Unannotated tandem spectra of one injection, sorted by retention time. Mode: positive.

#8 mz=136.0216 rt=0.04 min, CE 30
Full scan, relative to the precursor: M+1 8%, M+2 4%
++++, over 50%: 136.0218. +, up to 4%: 109.0114.

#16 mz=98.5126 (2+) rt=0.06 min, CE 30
++++, over 50%: 87.0048 / 113.9642. +++, 15 to 50%: 72.9380 / 77.9995 / 81.0706 / 131.9745. ++, 4 to 15%: 56.9657 / 71.9410 / 74.9984 / 79.0550 / 86.5063 / 108.9586 / 112.9673.

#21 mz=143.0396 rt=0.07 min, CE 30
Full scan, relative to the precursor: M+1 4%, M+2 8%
++++, over 50%: 84.9604 / 120.0240. +++, 15 to 50%: 60.9874 / 78.9979 / 102.0136. ++, 4 to 15%: 97.0081.

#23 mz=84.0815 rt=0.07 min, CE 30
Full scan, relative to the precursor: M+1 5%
++++, over 50%: 56.9658 / 71.9528 / 72.0288. ++, 4 to 15%: 55.0551 / 72.0321.

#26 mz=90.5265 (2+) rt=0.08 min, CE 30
++++, over 50%: 56.9657. +++, 15 to 50%: 72.9379. ++, 4 to 15%: 58.5055 / 67.5107 / 72.0816 / 73.0484 / 76.5161 / 79.0187.

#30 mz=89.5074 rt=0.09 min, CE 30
++++, over 50%: 72.0452. ++, 4 to 15%: 56.9657 / 72.9380 / 73.0486 / 87.0046.

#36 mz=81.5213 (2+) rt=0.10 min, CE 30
++++, over 50%: 56.9657 / 65.9944 / 71.0299 / 79.0550. +++, 15 to 50%: 53.0394 / 63.0073. ++, 4 to 15%: 67.5106 / 113.8364 / 117.1916 / 119.4984 / 119.5409 / 145.9133 / 146.0081 / 153.4085.

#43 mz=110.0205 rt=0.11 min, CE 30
++++, over 50%: 87.0048. +++, 15 to 50%: 77.9996. ++, 4 to 15%: 68.9829 / 72.9380 / 74.9984.

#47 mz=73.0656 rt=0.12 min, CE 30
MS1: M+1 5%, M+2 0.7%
++++, over 50%: 73.0656. +++, 15 to 50%: 55.0551. ++, 4 to 15%: 53.0031 / 55.0188. +, up to 4%: 51.0794 / 52.7805 / 58.0422 / 59.5221 / 59.6329 / 64.3550 / 71.0297 / 71.5632.

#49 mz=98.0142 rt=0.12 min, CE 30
++++, over 50%: 87.0047. +++, 15 to 50%: 72.9379 / 77.9995. ++, 4 to 15%: 56.9431 / 56.9657 / 71.9410 / 74.9984 / 86.0074.

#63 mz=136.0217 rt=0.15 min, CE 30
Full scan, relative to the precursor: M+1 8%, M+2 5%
++++, over 50%: 136.0218. +, up to 4%: 109.0113.

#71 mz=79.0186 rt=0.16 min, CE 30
++++, over 50%: 63.9986 / 79.0220. +++, 15 to 50%: 56.9657 / 61.0115. ++, 4 to 15%: 62.0194 / 67.5107.

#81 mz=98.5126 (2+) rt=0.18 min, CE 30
++++, over 50%: 87.0048 / 113.9642. +++, 15 to 50%: 72.9380 / 77.9996 / 81.0707 / 131.9745. ++, 4 to 15%: 56.9657 / 74.9985 / 79.0550 / 86.5063 / 87.5061 / 108.9589 / 112.9674.

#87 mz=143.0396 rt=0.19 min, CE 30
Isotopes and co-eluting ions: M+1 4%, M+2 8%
++++, over 50%: 84.9605 / 120.0240. +++, 15 to 50%: 60.9874 / 78.9978 / 102.0136. ++, 4 to 15%: 56.9431 / 97.0083.

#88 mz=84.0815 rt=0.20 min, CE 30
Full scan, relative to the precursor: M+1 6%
++++, over 50%: 56.9657 / 71.9527 / 72.0287. ++, 4 to 15%: 56.0587 / 65.8845 / 84.0813.

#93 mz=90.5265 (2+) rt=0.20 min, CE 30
++++, over 50%: 56.9657. +++, 15 to 50%: 72.9380. ++, 4 to 15%: 58.5054 / 67.5107 / 72.0817 / 73.0485 / 76.5160 / 79.0186.

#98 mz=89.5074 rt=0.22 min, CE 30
++++, over 50%: 72.0452. ++, 4 to 15%: 56.9657 / 72.9380 / 87.0046.

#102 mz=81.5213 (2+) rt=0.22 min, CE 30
++++, over 50%: 56.9657 / 65.9944 / 79.0550. +++, 15 to 50%: 63.0073 / 71.0299. ++, 4 to 15%: 53.0395 / 55.0553 / 59.5220 / 62.0245 / 64.0151 / 67.5108 / 102.4604 / 104.4739 / 143.1300.

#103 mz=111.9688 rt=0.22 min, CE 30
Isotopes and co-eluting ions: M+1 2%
++++, over 50%: 70.9426 / 71.9411. +++, 15 to 50%: 69.0708. ++, 4 to 15%: 55.0552 / 56.9656 / 70.9588 / 88.9532.

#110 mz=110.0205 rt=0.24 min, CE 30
++++, over 50%: 87.0048. +++, 15 to 50%: 77.9995. ++, 4 to 15%: 68.9830 / 72.9380 / 96.0101.

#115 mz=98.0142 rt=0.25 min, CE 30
++++, over 50%: 87.0047. +++, 15 to 50%: 72.9379 / 77.9995. ++, 4 to 15%: 56.9657 / 71.9410 / 74.9984 / 86.0073.

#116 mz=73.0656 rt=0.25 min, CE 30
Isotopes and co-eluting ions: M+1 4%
++++, over 50%: 73.0656. +++, 15 to 50%: 55.0551. +, up to 4%: 53.0031 / 55.0188 / 56.8080 / 59.5218 / 60.3921 / 60.5504 / 64.3447.

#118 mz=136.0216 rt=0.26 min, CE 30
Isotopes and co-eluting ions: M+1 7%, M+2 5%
++++, over 50%: 136.0218. +, up to 4%: 109.0113.

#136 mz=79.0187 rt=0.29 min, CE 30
++++, over 50%: 63.9986 / 79.0220. +++, 15 to 50%: 56.9657 / 61.0116. ++, 4 to 15%: 62.0194 / 67.5107.

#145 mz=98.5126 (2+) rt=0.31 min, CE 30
++++, over 50%: 87.0047 / 113.9641. +++, 15 to 50%: 72.9379 / 77.9995 / 81.0706 / 131.9744. ++, 4 to 15%: 56.9657 / 71.9411 / 74.9983 / 79.0550 / 86.5063 / 87.5057 / 108.9587 / 112.9671.

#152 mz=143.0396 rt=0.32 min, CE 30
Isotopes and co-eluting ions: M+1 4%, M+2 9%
++++, over 50%: 84.9604 / 120.0240. +++, 15 to 50%: 60.9874 / 78.9978 / 102.0136. ++, 4 to 15%: 97.0081.

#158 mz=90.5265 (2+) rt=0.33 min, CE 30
++++, over 50%: 56.9657. +++, 15 to 50%: 67.5107. ++, 4 to 15%: 58.5056 / 72.0816 / 72.9380 / 73.0484 / 76.5160 / 79.0186.

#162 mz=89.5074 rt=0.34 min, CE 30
++++, over 50%: 72.0452. ++, 4 to 15%: 56.9657 / 72.0816 / 72.9379 / 87.0049.

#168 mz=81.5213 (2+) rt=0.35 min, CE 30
++++, over 50%: 56.9657 / 65.9944 / 79.0551. +++, 15 to 50%: 53.0395 / 63.0074 / 71.0300. ++, 4 to 15%: 52.1828 / 53.1026 / 60.9586 / 67.5108 / 76.4649 / 110.3013 / 110.7342 / 129.5014.

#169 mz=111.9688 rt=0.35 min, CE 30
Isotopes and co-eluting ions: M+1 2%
++++, over 50%: 70.9427 / 71.9411. +++, 15 to 50%: 69.0707. ++, 4 to 15%: 56.9657 / 111.9688.

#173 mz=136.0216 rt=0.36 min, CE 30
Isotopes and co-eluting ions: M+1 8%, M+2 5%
++++, over 50%: 136.0218. +, up to 4%: 109.0112.

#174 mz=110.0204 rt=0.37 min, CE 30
++++, over 50%: 87.0047. +++, 15 to 50%: 77.9995. ++, 4 to 15%: 67.0551 / 68.9830 / 72.9379.

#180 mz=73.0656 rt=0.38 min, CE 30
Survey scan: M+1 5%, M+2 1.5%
++++, over 50%: 73.0656. +++, 15 to 50%: 55.0552. ++, 4 to 15%: 55.0187. +, up to 4%: 53.0032 / 53.2112 / 53.9212.

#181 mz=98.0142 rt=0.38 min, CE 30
++++, over 50%: 87.0047. +++, 15 to 50%: 72.9379 / 77.9995. ++, 4 to 15%: 56.9657 / 71.9410 / 74.9983 / 86.0073 / 96.0099.

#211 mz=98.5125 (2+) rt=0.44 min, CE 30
++++, over 50%: 87.0047 / 113.9641. +++, 15 to 50%: 72.9379 / 77.9995 / 81.0706 / 131.9745. ++, 4 to 15%: 56.9657 / 71.9410 / 74.9984 / 79.0550 / 86.5063 / 108.9587 / 112.9672.

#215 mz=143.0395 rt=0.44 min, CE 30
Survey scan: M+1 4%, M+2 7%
++++, over 50%: 84.9604 / 120.0239. +++, 15 to 50%: 60.9873 / 78.9977 / 102.0136. ++, 4 to 15%: 97.0082.

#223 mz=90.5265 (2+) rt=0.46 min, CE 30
++++, over 50%: 56.9657. +++, 15 to 50%: 67.5107. ++, 4 to 15%: 58.5055 / 72.0816 / 72.9379 / 73.0486 / 76.5159 / 79.0185 / 88.0240.

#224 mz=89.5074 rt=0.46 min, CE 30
++++, over 50%: 72.0452. ++, 4 to 15%: 56.9656 / 72.9379 / 87.0047.

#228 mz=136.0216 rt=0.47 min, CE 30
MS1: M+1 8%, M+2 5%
++++, over 50%: 136.0218. +, up to 4%: 109.0111.

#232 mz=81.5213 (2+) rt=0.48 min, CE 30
++++, over 50%: 56.9657 / 65.9944 / 79.0550. +++, 15 to 50%: 63.0073 / 71.0298. ++, 4 to 15%: 53.0394 / 67.5107 / 135.2762.

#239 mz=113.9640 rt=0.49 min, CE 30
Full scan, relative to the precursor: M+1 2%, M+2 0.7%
++++, over 50%: 72.9379. ++, 4 to 15%: 79.0550 / 113.9639.

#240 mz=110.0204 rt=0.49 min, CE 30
++++, over 50%: 87.0047. +++, 15 to 50%: 77.9995. ++, 4 to 15%: 67.0551 / 68.9829 / 72.9380 / 96.0100.

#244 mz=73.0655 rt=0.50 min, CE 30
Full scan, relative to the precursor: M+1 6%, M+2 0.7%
++++, over 50%: 73.0656. +++, 15 to 50%: 55.0552. ++, 4 to 15%: 53.0032 / 55.0187. +, up to 4%: 51.5608 / 56.8908 / 58.4618 / 59.5222 / 71.0297.

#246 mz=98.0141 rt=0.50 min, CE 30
++++, over 50%: 87.0047. +++, 15 to 50%: 72.9379 / 77.9995. ++, 4 to 15%: 56.9657 / 71.9410 / 74.9983 / 86.0073 / 96.0098.

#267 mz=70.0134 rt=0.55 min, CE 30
++++, over 50%: 56.9657. ++, 4 to 15%: 50.3839.

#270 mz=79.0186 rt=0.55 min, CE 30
++++, over 50%: 63.9986 / 79.0219. +++, 15 to 50%: 56.9657 / 61.0115. ++, 4 to 15%: 62.0193 / 67.5107.

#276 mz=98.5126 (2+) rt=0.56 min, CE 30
++++, over 50%: 87.0047 / 113.9641. +++, 15 to 50%: 72.9379 / 77.9995 / 81.0706 / 131.9745. ++, 4 to 15%: 56.9656 / 71.9410 / 74.9983 / 79.0549 / 86.5062 / 96.0099 / 108.9587 / 112.9671.

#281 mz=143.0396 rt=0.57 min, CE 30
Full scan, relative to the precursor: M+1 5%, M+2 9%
++++, over 50%: 84.9604 / 120.0239. +++, 15 to 50%: 60.9874 / 78.9978 / 102.0135. ++, 4 to 15%: 97.0082.

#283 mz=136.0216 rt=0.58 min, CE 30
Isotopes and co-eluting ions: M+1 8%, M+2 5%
++++, over 50%: 136.0217. +, up to 4%: 109.0113.

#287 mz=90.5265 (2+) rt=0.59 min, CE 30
++++, over 50%: 56.9657. +++, 15 to 50%: 67.5108. ++, 4 to 15%: 58.5054 / 70.0135 / 72.0817 / 72.9380 / 73.0486 / 76.5158 / 79.0188.

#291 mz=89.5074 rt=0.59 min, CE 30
++++, over 50%: 72.0452. ++, 4 to 15%: 56.9657 / 72.0815 / 72.9380 / 73.0485 / 87.0046.

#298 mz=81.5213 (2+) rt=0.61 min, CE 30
++++, over 50%: 56.9657 / 65.9944 / 79.0550. +++, 15 to 50%: 53.0395 / 63.0072 / 71.0299. ++, 4 to 15%: 58.5056 / 59.5220 / 60.9586 / 67.5106 / 150.9800.

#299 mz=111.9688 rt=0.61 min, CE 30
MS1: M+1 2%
++++, over 50%: 70.9426 / 71.9410. +++, 15 to 50%: 69.0707. ++, 4 to 15%: 55.0552 / 56.9657 / 89.0030 / 93.0705.

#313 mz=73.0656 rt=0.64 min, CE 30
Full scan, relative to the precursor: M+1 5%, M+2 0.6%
++++, over 50%: 73.0656. +++, 15 to 50%: 55.0552 / 71.0301. ++, 4 to 15%: 59.5220. +, up to 4%: 53.0031 / 55.0187 / 57.0342 / 58.0423 / 58.9990 / 62.0247 / 67.1666.

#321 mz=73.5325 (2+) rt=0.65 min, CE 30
++++, over 50%: 55.0551 / 59.5219 / 71.0299. +++, 15 to 50%: 50.5167 / 53.0031 / 55.0187 / 58.6561 / 58.9985 / 68.5270 / 80.2201 / 87.9874 / 100.8150 / 102.6845 / 112.0822.

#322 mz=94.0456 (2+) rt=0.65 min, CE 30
++++, over 50%: 71.0299. ++, 4 to 15%: 59.5220 / 62.0247 / 71.5304 / 72.0287 / 80.0351 / 82.0145 / 100.0250.

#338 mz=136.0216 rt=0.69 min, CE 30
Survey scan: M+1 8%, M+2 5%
++++, over 50%: 136.0217. +, up to 4%: 109.0111.

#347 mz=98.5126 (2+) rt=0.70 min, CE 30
++++, over 50%: 81.0706 / 87.0047 / 113.9641. +++, 15 to 50%: 72.9379 / 77.9995 / 79.0550 / 131.9745. ++, 4 to 15%: 55.0552 / 56.9657 / 71.9409 / 74.9983 / 86.5062 / 108.9589 / 112.9674.

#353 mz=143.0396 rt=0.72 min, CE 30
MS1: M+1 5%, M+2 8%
++++, over 50%: 120.0239. +++, 15 to 50%: 60.9873 / 78.9977 / 84.9604 / 102.0135. ++, 4 to 15%: 97.0078.

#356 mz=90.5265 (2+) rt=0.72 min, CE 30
++++, over 50%: 56.9657. +++, 15 to 50%: 67.5107. ++, 4 to 15%: 58.5056 / 71.0300 / 72.9380 / 73.0485 / 79.0188.

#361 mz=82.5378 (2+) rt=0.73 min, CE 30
++++, over 50%: 71.0299. +++, 15 to 50%: 59.5220 / 71.5306. ++, 4 to 15%: 50.5167 / 58.9986 / 62.0246 / 80.0352 / 100.0250.

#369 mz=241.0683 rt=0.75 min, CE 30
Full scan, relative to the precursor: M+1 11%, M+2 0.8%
++++, over 50%: 90.9774 / 164.9363 / 164.9843 / 180.0599.

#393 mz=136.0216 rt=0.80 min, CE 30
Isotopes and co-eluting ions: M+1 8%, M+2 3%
++++, over 50%: 136.0217. +, up to 4%: 109.0112.

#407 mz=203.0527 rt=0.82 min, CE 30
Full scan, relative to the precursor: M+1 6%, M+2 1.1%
++++, over 50%: 70.0660 / 203.0528. +++, 15 to 50%: 58.9865 / 79.9015 / 150.0136 / 179.9934.

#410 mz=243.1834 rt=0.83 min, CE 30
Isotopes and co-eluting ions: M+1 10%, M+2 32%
++++, over 50%: 104.1076.

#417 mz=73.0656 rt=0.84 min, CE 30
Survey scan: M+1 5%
++++, over 50%: 73.0656. +++, 15 to 50%: 55.0552. ++, 4 to 15%: 53.0031. +, up to 4%: 54.8326 / 55.0187 / 56.7600 / 57.6465 / 58.0424 / 63.9044 / 66.4365.

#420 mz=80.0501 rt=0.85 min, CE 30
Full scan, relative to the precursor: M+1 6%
++++, over 50%: 80.0502. +, up to 4%: 63.9986.

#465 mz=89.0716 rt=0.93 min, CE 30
++++, over 50%: 72.0452. ++, 4 to 15%: 89.0717.

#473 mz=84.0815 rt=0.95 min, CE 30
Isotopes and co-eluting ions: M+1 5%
++++, over 50%: 72.0288. +++, 15 to 50%: 55.9767 / 56.0504.

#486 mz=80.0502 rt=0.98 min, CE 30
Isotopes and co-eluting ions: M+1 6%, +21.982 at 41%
++++, over 50%: 80.0502. ++, 4 to 15%: 63.9986. +, up to 4%: 53.0395 / 56.9656 / 61.0115.

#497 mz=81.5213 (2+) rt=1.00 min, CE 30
++++, over 50%: 56.9657 / 65.9943 / 79.0551. +++, 15 to 50%: 53.0395 / 63.0073 / 71.0299. ++, 4 to 15%: 52.7570 / 57.3347 / 59.6046 / 67.5105 / 124.0710 / 135.1857.

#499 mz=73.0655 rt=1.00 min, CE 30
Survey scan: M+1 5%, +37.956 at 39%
++++, over 50%: 73.0656. +++, 15 to 50%: 55.0551. +, up to 4%: 53.0032 / 55.0187 / 56.7645 / 57.0582.

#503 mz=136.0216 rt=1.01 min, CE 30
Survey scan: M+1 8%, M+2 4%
++++, over 50%: 136.0218. +, up to 4%: 109.0111.

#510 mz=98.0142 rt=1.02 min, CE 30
++++, over 50%: 87.0047. +++, 15 to 50%: 72.9379 / 77.9995. ++, 4 to 15%: 56.9657 / 71.9411 / 74.9984.

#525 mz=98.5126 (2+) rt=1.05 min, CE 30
++++, over 50%: 87.0048 / 113.9642. +++, 15 to 50%: 72.9379 / 77.9996 / 81.0707 / 131.9746. ++, 4 to 15%: 56.9657 / 71.9410 / 74.9985 / 79.0551 / 86.5063 / 87.5066 / 108.9589 / 112.9672.

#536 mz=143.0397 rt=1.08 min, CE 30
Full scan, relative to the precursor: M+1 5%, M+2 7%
++++, over 50%: 120.0239. +++, 15 to 50%: 60.9873 / 78.9978 / 84.9604 / 102.0135. ++, 4 to 15%: 97.0082.

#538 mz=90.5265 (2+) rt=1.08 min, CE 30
++++, over 50%: 56.9657. +++, 15 to 50%: 67.5107. ++, 4 to 15%: 58.5056 / 70.0134 / 72.0817 / 72.9379 / 73.0486 / 76.5158 / 79.0187 / 88.0239.

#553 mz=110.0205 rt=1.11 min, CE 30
++++, over 50%: 87.0048. +++, 15 to 50%: 77.9996. ++, 4 to 15%: 67.0551 / 68.9831 / 72.9379 / 78.9980 / 96.0098.

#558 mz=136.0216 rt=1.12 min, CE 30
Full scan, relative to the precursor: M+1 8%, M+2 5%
++++, over 50%: 136.0218. +, up to 4%: 109.0111.

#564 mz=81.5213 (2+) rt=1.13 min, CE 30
++++, over 50%: 79.0550. +++, 15 to 50%: 56.9657 / 60.9585 / 63.0073 / 65.9944 / 71.0301. ++, 4 to 15%: 53.0395 / 58.5055 / 62.0250 / 92.6166 / 95.6568 / 115.7943 / 140.9799 / 148.6822.

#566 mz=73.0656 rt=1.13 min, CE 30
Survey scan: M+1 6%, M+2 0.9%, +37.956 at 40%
++++, over 50%: 73.0656. +++, 15 to 50%: 55.0551. ++, 4 to 15%: 53.0031. +, up to 4%: 51.0331 / 55.0186 / 58.0420.

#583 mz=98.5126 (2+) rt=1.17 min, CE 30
++++, over 50%: 81.0707 / 87.0048 / 113.9642. +++, 15 to 50%: 72.9380 / 77.9996 / 79.0550 / 112.9673 / 131.9747. ++, 4 to 15%: 55.0552 / 56.9432 / 56.9658 / 74.9984 / 86.5063 / 108.9591.

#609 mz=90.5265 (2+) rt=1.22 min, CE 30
++++, over 50%: 56.9657. +++, 15 to 50%: 72.0817 / 72.9379. ++, 4 to 15%: 58.5056 / 65.0395 / 67.5108 / 73.0486 / 79.0187.

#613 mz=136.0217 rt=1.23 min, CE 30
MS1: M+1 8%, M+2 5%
++++, over 50%: 136.0218. +, up to 4%: 109.0111.

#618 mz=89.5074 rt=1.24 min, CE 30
++++, over 50%: 72.0452. ++, 4 to 15%: 56.9657 / 72.0816 / 72.9380 / 73.0485.

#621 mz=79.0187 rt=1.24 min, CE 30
++++, over 50%: 63.9986 / 79.0220. +++, 15 to 50%: 56.9657 / 61.0116. ++, 4 to 15%: 60.9874 / 62.0194. +, up to 4%: 67.5108.

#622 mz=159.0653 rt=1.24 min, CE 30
++++, over 50%: 72.9379 / 113.9641. +++, 15 to 50%: 55.9353 / 56.9431 / 89.9405 / 90.9484 / 96.9725 / 97.9693 / 99.9357 / 128.9510 / 131.9745. ++, 4 to 15%: 88.9327 / 112.9672 / 130.9668.

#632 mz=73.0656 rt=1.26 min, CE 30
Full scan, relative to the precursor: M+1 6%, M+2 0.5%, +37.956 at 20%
++++, over 50%: 73.0656. +++, 15 to 50%: 55.0552. ++, 4 to 15%: 53.0032. +, up to 4%: 55.0188 / 58.0421 / 58.1705 / 69.2309 / 69.3208 / 71.0297.

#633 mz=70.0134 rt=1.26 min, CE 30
++++, over 50%: 56.9657. ++, 4 to 15%: 55.2120 / 57.5248 / 58.2398.

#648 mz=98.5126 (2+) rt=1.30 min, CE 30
++++, over 50%: 81.0706 / 87.0047 / 113.9641. +++, 15 to 50%: 72.9379 / 77.9996 / 79.0550 / 131.9746. ++, 4 to 15%: 55.0551 / 56.9657 / 74.9984 / 86.5063 / 87.5057 / 108.9588 / 112.9672.

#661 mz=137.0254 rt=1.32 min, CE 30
++++, over 50%: 94.0407 / 110.0355 / 119.0359 / 137.0255. ++, 4 to 15%: 76.9789.

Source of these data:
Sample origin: Homo sapiens
Instrument: Thermo Q Exactive Orbitrap
Run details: material: cultured cells; method: positive mode, reversed phase; strain: 5637 bladder cancer cell line; treatment: normoxia (control); time: 24 h; sample source: 5637 cells
Title: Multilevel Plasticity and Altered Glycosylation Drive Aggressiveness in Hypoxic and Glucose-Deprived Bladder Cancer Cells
